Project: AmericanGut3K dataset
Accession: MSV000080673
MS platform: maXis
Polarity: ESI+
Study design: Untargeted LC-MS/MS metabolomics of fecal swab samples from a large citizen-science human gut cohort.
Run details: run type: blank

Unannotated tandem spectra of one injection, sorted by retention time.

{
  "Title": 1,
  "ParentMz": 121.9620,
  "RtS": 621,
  "mz_values": [121.0370,121.0780,121.9641,122.0222,122.0696,122.0975],
  "intensity_values": [5,19,100,11,25,6]
}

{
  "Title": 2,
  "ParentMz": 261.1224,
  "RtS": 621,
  "mz_values": [90.9758,148.0041,162.0968,190.0192,205.1924,220.1171,245.1060],
  "intensity_values": [100,38,42,43,28,65,42]
}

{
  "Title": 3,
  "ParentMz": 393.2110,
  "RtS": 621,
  "mz_values": [90.9766,147.0143,156.0078,156.9882,158.9587,168.0355,189.0136,222.9702,226.9530,393.2092],
  "intensity_values": [19,6,7,6,15,7,7,8,7,100]
}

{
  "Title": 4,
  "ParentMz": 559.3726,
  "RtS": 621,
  "mz_values": [146.0889,147.0103,186.0011,216.9166,226.9513,251.0369,313.1482,335.0627,556.3621,559.3787],
  "intensity_values": [7,10,7,10,19,10,11,7,7,100]
}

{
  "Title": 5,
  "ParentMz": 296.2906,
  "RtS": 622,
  "mz_values": [90.9756,147.0867,149.0193,158.9615,170.0303,184.8893,226.9460,227.9596,255.1077,296.2950],
  "intensity_values": [100,5,6,38,7,5,28,5,5,13]
}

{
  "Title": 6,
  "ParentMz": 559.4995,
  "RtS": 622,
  "mz_values": [226.9525,233.0326,281.0178,322.2104,374.0888,381.8972,457.2722,488.9502,515.3040,557.3613],
  "intensity_values": [77,54,69,54,69,71,85,62,69,100]
}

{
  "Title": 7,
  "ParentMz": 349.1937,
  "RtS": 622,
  "mz_values": [80.9499,172.0093,213.0046,231.1595,270.0402,304.9869,347.0067,347.1353,347.1620],
  "intensity_values": [53,81,69,59,63,94,100,75,59]
}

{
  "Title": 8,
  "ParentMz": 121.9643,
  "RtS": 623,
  "mz_values": [103.9537,121.9637],
  "intensity_values": [7,100]
}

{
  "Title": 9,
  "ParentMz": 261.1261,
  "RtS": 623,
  "mz_values": [90.9746,146.0977,158.9666,161.1086,215.0612,216.0313,245.1471,261.1297],
  "intensity_values": [8,4,4,5,3,3,4,100]
}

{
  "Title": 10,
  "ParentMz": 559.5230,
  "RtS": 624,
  "mz_values": [173.9845,190.0183,226.9488,243.0982,306.0050,438.7910,515.3848,552.2896,556.8214,559.5208],
  "intensity_values": [11,18,33,11,10,10,11,11,12,100]
}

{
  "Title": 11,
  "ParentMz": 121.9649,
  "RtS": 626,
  "mz_values": [82.0658,121.9658],
  "intensity_values": [15,100]
}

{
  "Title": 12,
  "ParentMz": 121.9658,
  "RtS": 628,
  "mz_values": [121.0726,121.9638,122.0696,122.0927],
  "intensity_values": [11,100,10,35]
}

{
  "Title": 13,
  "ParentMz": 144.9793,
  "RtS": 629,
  "mz_values": [121.9644,131.9597,144.9802],
  "intensity_values": [100,22,27]
}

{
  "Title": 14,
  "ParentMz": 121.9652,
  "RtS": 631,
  "mz_values": [121.9652,122.0684,122.0904],
  "intensity_values": [100,9,10]
}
